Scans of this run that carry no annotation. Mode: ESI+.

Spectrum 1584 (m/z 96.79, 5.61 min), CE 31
**strong** 55.22, 69.09, 79.19, 81.12

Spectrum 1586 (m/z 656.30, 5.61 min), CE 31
**strong** 623.67, 639.70, 637.55, 622.86, 644.89, 581.58, 638.43, 543.50, 554.56, 597.52

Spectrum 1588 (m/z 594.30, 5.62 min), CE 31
**strong** 577.07, 288.89
**medium** 433.00, 576.37, 360.96, 505.05, 216.41, 561.47
**weak** 504.38, 562.46

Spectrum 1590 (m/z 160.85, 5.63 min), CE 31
**strong** 129.02
**medium** 143.19, 127.98
**weak** 116.93, 142.19, 133.19, 114.30, 144.23, 115.06, 101.10

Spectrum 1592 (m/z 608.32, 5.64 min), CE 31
**strong** 590.48, 572.44
**medium** 589.40, 311.22, 312.34
**weak** 571.75, 335.33, 336.27, 575.42, 261.17

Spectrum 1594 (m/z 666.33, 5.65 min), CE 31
**strong** 648.99, 288.91
**medium** 431.27, 360.95, 432.96, 505.03, 647.80, 577.19, 504.33, 432.35

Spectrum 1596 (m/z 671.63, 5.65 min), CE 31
**strong** 303.19, 652.82, 638.56
**medium** 639.61, 509.16, 369.48, 525.61, 658.12, 512.47, 416.22

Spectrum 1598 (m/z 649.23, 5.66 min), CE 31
**strong** 647.56
**medium** 630.56, 617.47, 616.54, 279.15, 631.46, 619.51, 626.55, 396.17, 604.78

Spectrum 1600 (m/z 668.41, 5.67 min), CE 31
**strong** 650.11, 288.95, 649.51, 289.98
**medium** 434.04, 361.92, 506.12, 360.92, 433.14, 505.27

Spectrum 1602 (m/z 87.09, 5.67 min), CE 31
**strong** 55.09, 69.12
**weak** 57.20, 87.13, 59.16

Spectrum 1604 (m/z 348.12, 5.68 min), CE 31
**strong** 331.21, 329.23, 330.23, 315.10, 277.24, 305.17, 263.22, 291.12, 343.27, 317.28

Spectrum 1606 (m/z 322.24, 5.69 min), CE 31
**strong** 305.24
**medium** 287.28, 221.13
**weak** 269.23, 207.22, 235.27, 161.13, 167.13, 163.19, 203.15

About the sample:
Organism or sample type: Rattus norvegicus
Acquired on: Thermo Q Exactive Orbitrap
Study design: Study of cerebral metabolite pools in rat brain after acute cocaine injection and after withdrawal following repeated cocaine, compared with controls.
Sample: material: brain tissue; method: positive mode, reversed phase C18-PFP; chromatography: Reversed phase; ACE Excel 2 C18-PFP (100 x 2.1mm, 2um)
Data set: Cocaine administration and withdrawal
